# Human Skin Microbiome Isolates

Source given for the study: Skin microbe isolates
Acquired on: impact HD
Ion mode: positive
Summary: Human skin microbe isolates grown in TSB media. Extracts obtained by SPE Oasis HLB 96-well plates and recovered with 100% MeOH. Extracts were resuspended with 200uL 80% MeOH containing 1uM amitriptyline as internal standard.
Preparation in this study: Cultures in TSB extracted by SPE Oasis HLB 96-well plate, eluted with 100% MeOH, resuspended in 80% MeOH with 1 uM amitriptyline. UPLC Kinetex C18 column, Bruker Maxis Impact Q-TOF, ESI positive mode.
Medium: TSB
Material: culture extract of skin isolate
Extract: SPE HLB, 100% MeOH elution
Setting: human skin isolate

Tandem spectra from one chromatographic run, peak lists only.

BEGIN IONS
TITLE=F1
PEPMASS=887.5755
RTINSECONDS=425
370.2547 1
509.4525 1
510.4513 1
725.4423 1
725.5240 1
887.5764 100
END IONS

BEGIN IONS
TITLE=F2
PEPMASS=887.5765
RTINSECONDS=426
369.2565 1
370.2545 1
509.4510 1
725.4355 1
887.5753 100
END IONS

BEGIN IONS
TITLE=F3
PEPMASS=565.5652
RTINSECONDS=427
281.2817 20
282.2663 83
283.2679 20
284.2777 4
299.2930 20
300.2984 5
309.3128 14
310.2992 100
311.3014 26
327.3263 16
328.3294 4
END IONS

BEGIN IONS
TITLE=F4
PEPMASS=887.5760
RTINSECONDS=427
370.2564 1
388.2671 1
725.4316 1
887.5761 100
END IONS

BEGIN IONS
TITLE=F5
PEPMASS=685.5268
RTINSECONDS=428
81.0349 7
83.0512 11
85.0678 5
95.0536 15
97.0704 6
108.9992 16
109.0716 11
111.0872 13
123.0887 15
125.1041 7
127.0111 10
137.1067 13
151.1239 8
194.9824 55
211.1853 9
225.2047 7
243.2154 6
283.2530 5
297.2670 11
298.2662 5
299.2459 58
300.2495 19
311.2850 26
312.2817 7
327.2459 8
328.2465 5
369.2544 47
370.2601 17
398.3487 5
495.4377 11
509.4514 21
510.4569 100
511.4584 26
512.4681 4
682.6439 5
683.6345 5
END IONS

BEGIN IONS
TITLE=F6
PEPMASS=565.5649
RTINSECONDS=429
281.2803 18
282.2654 100
283.2683 19
299.2934 17
309.3143 15
310.2989 91
311.3004 17
327.3254 17
END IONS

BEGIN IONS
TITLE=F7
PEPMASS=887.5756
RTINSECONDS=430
370.2520 1
388.2661 1
509.4510 1
510.4727 1
725.4357 2
726.4265 1
887.5742 100
END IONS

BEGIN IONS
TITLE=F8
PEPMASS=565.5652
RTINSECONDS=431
281.2811 15
282.2658 100
283.2694 21
299.2926 16
309.3135 15
310.2986 97
311.3019 23
327.3258 15
328.3283 4
END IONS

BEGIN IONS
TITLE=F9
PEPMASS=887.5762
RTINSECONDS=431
369.2526 1
387.2677 1
388.2684 1
509.4480 1
510.4624 1
725.4333 2
726.4440 1
887.5751 100
END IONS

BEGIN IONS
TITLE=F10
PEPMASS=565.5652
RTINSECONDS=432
281.2808 17
282.2656 98
283.2692 21
299.2921 17
300.2953 4
309.3145 15
310.2989 100
311.3024 24
327.3257 18
END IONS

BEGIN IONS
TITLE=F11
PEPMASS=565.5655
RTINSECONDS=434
281.2809 15
282.2657 95
283.2693 23
299.2938 16
300.2957 5
309.3143 16
310.2985 100
311.3014 22
327.3263 13
END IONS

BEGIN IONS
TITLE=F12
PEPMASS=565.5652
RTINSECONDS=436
281.2809 15
282.2658 100
283.2689 22
299.2924 18
309.3134 15
310.2985 100
311.3015 25
327.3266 16
328.3275 5
END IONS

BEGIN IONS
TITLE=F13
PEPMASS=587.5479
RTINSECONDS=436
310.3021 2
363.0522 1
419.1156 5
475.1822 2
475.9918 1
476.1885 1
531.2405 3
532.2411 1
558.0152 4
559.0174 1
585.4718 1
586.0472 1
587.5474 100
END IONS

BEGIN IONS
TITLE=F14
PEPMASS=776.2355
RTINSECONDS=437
73.0114 7
149.0202 7
167.0325 10
194.9809 7
223.0454 27
224.0456 6
225.0266 16
239.0793 4
266.9848 10
281.0378 14
282.0408 6
284.9973 26
285.9993 6
286.9926 5
297.0695 10
299.0499 50
300.0489 15
301.0458 9
341.0092 10
355.0599 100
356.0612 33
357.0571 25
358.0605 5
359.0188 38
360.0167 10
361.0170 9
371.0921 29
372.0935 13
373.0847 7
415.0274 6
429.0826 22
430.0808 11
431.0788 5
445.1092 5
504.1009 4
END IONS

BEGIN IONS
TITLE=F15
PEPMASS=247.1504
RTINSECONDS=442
107.0309 6
120.0522 12
124.0591 100
125.0626 5
148.0612 25
154.0491 9
165.0885 8
END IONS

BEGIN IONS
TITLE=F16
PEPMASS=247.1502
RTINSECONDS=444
98.0279 6
107.0306 5
120.0524 16
124.0593 100
125.0628 6
148.0615 30
154.0516 4
165.0889 5
END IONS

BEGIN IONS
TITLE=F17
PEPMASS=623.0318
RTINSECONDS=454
125.9638 4
287.9340 5
289.9290 7
290.9145 6
291.9261 6
329.9463 5
331.9433 12
333.9385 4
351.9507 11
353.9457 4
373.9554 5
393.9620 26
395.9591 4
413.9702 16
415.9665 16
455.9824 24
457.9769 7
475.9898 26
477.9843 42
540.0038 100
541.0050 10
558.0158 37
623.0321 79
END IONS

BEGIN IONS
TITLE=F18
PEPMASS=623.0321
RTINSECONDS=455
274.9195 4
287.9346 6
289.9311 9
291.9250 5
311.9353 4
329.9474 5
331.9435 14
333.9413 4
351.9513 9
353.9455 5
373.9558 6
393.9632 26
395.9601 5
413.9701 16
415.9672 15
455.9812 21
457.9792 6
475.9884 26
477.9848 40
540.0040 100
541.0082 9
558.0146 36
623.0323 77
END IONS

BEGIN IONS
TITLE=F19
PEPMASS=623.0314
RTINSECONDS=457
125.9634 4
269.9211 6
289.9297 9
290.9141 6
309.9396 4
311.9356 4
329.9478 5
331.9424 16
333.9388 5
351.9510 9
353.9461 5
373.9562 6
393.9631 27
395.9590 4
413.9709 18
415.9651 14
455.9825 22
457.9800 8
475.9897 24
477.9853 44
540.0039 100
541.0076 9
558.0150 35
623.0322 75
END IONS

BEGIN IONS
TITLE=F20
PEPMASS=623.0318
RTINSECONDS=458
269.9228 6
287.9340 6
289.9315 8
290.9147 5
291.9246 6
311.9373 5
329.9465 5
331.9438 15
351.9500 10
353.9467 5
373.9542 4
393.9636 24
413.9697 15
415.9654 14
455.9817 18
457.9781 8
475.9903 24
477.9849 39
540.0044 100
541.0047 9
558.0137 34
623.0312 73
END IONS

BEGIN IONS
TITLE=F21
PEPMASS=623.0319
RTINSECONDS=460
125.9639 4
269.9233 5
287.9354 4
289.9296 7
290.9140 4
292.9094 4
329.9465 5
331.9434 12
333.9391 4
351.9511 11
353.9455 7
393.9631 24
395.9583 5
413.9696 14
415.9669 12
455.9829 21
457.9792 7
475.9888 26
477.9853 41
540.0044 100
541.0075 9
558.0163 31
623.0320 75
END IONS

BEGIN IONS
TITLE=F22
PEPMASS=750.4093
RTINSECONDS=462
198.9513 7
579.4562 7
693.3468 5
709.3809 100
710.3844 51
711.3823 57
712.3825 24
END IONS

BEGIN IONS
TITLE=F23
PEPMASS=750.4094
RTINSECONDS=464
124.0575 7
709.3831 100
710.3853 52
711.3823 62
712.3866 24
END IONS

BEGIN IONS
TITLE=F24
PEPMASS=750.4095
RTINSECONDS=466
124.0589 7
198.9559 5
709.3828 100
710.3843 47
711.3815 56
712.3841 26
713.3896 4
END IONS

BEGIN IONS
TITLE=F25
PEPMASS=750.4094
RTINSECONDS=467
124.0582 5
709.3831 100
710.3871 49
711.3825 54
712.3877 19
END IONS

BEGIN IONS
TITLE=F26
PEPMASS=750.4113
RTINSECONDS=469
709.3826 100
710.3851 51
711.3822 55
712.3846 20
END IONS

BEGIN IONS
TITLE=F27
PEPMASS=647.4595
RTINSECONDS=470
133.0758 1
147.0923 5
148.0925 2
189.1451 4
235.0322 1
291.1032 8
329.1601 1
345.1557 1
347.1649 17
348.1692 5
385.2224 3
403.2337 2
404.2354 1
441.2845 16
442.2892 5
474.3047 1
475.3124 1
524.4789 2
591.3895 2
592.4018 2
608.4153 6
645.3141 1
647.4594 100
END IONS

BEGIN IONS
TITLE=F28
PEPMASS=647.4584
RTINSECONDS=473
147.0926 5
148.0944 1
161.1089 1
189.1433 4
235.0358 3
291.1017 9
292.1067 1
329.1564 2
347.1679 23
348.1685 5
367.1364 2
385.2225 1
403.2297 3
423.2030 1
441.2880 18
442.2877 7
443.2941 1
459.3014 1
474.3122 1
530.3729 2
535.3246 1
546.4496 1
591.4001 6
592.3990 3
593.4148 1
608.4243 10
609.4228 4
644.5266 2
645.3275 1
645.5543 2
647.4582 100
END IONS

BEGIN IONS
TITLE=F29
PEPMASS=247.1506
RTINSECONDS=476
83.0257 5
107.0306 8
120.0531 4
124.0590 100
148.0619 29
165.0896 10
END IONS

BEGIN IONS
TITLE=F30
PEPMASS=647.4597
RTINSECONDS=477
147.0902 6
161.1091 1
189.1443 3
235.0324 3
291.1022 8
347.1669 19
348.1698 4
385.2198 3
403.2304 3
404.2313 1
441.2838 12
442.2896 5
479.2604 1
524.4742 2
532.2535 1
535.3286 2
585.5271 2
591.3917 4
592.3942 1
608.4182 4
609.4272 4
645.3731 1
645.5533 2
647.4595 100
END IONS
